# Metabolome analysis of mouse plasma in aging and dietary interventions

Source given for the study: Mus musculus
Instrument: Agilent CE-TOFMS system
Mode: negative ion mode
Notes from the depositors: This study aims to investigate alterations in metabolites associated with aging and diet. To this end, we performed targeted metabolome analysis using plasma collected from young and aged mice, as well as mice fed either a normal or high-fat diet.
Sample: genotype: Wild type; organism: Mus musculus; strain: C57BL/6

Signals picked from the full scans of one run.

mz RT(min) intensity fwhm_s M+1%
60.184 27.24 6.9e3 53 -
118.185 27.25 1.9e3 5 -
120.173 27.26 7.0e3 13 -
60.514 27.26 3.9e3 3 -
118.311 27.26 1.9e3 9 -
61.135 27.27 2.6e3 6 -
59.787 27.29 1.1e4 4 -
118.261 27.29 2.0e3 5 -
124.035 27.29 1.7e3 15 -
60.166 27.31 6.8e3 6 -
61.089 27.31 2.9e3 5 -
118.983 27.31 1.6e3 7 -
60.220 27.32 6.0e3 5 -
194.984 27.32 2.9e3 5 -
60.808 27.32 2.8e3 5 -
121.291 27.32 2.0e3 7 -
59.760 27.33 1.0e4 7 -
60.143 27.35 7.3e3 5 -
89.024 27.35 1.4e3 17 -
94.991 27.36 2.1e3 54 -
123.993 27.37 1.8e3 24 -
58.937 27.38 4.7e3 3 -
120.805 27.38 2.7e3 4 -
61.254 27.38 2.1e3 7 -
60.116 27.40 8.7e3 6 -
120.842 27.40 2.6e3 9 -
61.732 27.40 1.5e3 5 -
58.971 27.41 4.4e3 9 -
194.989 27.42 2.9e3 7 -
120.907 27.42 2.7e3 7 -
106.025 27.42 1.9e3 11 -
61.600 27.42 1.6e3 8 -
92.132 27.43 1.1e4 25 -
120.332 27.44 4.9e3 8 -
124.045 27.44 1.5e3 8 -
61.344 27.45 2.2e3 5 -
61.755 27.46 1.5e3 6 -
61.939 27.46 1.4e3 11 -
118.584 27.47 1.7e3 6 -
344.977 27.47 1.5e3 18 -
60.129 27.48 8.7e3 5 -
118.825 27.50 1.5e3 5 -
96.973 27.51 1.9e3 12 -
118.071 27.51 1.9e3 5 -
118.426 27.52 1.9e3 5 -
118.933 27.52 1.7e3 7 -
77.022 27.52 1.5e3 14 -
61.655 27.52 1.5e3 3 -
61.090 27.53 3.1e3 9 -
62.029 27.54 2.5e3 11 -
121.843 27.54 1.4e3 5 -
118.223 27.55 1.9e3 7 -
121.444 27.55 1.7e3 5 -
61.112 27.56 2.7e3 6 -
72.997 27.56 1.5e3 6 -
60.355 27.57 4.8e3 3 -
60.138 27.58 9.1e3 8 -
194.984 27.58 2.9e3 13 -
120.983 27.58 2.4e3 5 -
121.278 27.58 2.0e3 5 -
92.358 27.60 3.0e3 7 -
121.368 27.60 2.0e3 7 -
92.582 27.60 1.7e3 5 -
58.883 27.61 4.2e3 8 -
121.252 27.62 2.1e3 7 -
106.021 27.62 1.8e3 9 -
118.577 27.62 1.7e3 5 -
59.751 27.63 1.1e4 5 -
59.787 27.63 1.0e4 5 -
60.536 27.64 3.8e3 5 -
194.989 27.64 2.7e3 4 -
61.249 27.64 2.2e3 5 -
58.847 27.65 4.2e3 4 -
120.843 27.65 2.6e3 9 -
61.303 27.66 2.1e3 5 -
118.502 27.66 1.8e3 7 -
60.899 27.67 2.6e3 7 -
118.109 27.68 1.9e3 4 -
121.676 27.68 1.4e3 6 -
119.733 27.70 1.1e4 7 -
60.963 27.70 2.5e3 5 -
60.582 27.71 3.6e3 7 -
61.856 27.72 1.4e3 5 -
60.853 27.73 2.8e3 7 -
157.038 27.73 2.8e3 10 -
118.387 27.73 2.0e3 6 -
118.350 27.73 1.9e3 5 -
118.426 27.73 1.8e3 3 -
120.395 27.74 4.5e3 5 -
58.842 27.74 4.1e3 5 -
120.894 27.74 2.6e3 6 -
61.450 27.74 1.9e3 8 -
682.029 27.74 1.5e3 3 -
60.695 27.75 3.2e3 5 -
60.872 27.75 2.7e3 5 -
118.204 27.75 2.1e3 7 -
120.173 27.76 7.2e3 9 -
121.534 27.76 1.7e3 7 -
106.021 27.76 1.7e3 6 -
61.573 27.76 1.6e3 8 -
92.190 27.77 4.6e3 7 -
60.804 27.77 2.8e3 8 -
120.792 27.77 2.6e3 5 -
118.009 27.77 1.6e3 5 -
61.094 27.78 2.9e3 4 -
61.833 27.78 1.5e3 7 -
119.846 27.80 8.3e3 4 -
120.702 27.80 2.9e3 6 -
120.338 27.82 4.9e3 5 -
61.308 27.82 2.0e3 5 -
119.988 27.83 6.3e3 14 -
118.965 27.83 1.6e3 7 -
62.024 27.84 2.4e3 5 -
121.316 27.84 2.1e3 8 -
118.426 27.84 1.9e3 5 -
61.563 27.84 1.6e3 7 -
106.025 27.84 1.6e3 6 -
118.888 27.84 1.5e3 7 -
60.727 27.85 3.1e3 4 -
118.933 27.85 1.7e3 7 -
61.290 27.86 2.1e3 5 -
118.647 27.86 1.8e3 7 -
118.154 27.89 2.0e3 5 -
118.223 27.90 1.9e3 5 -
60.913 27.91 2.5e3 7 -
118.198 27.91 2.0e3 8 -
682.020 27.91 1.5e3 9 -
59.950 27.92 7.3e3 6 -
60.166 27.92 6.8e3 8 -
121.252 27.93 2.2e3 7 -
118.097 27.93 1.8e3 6 -
124.035 27.94 1.4e3 5 -
60.935 27.95 2.5e3 6 -
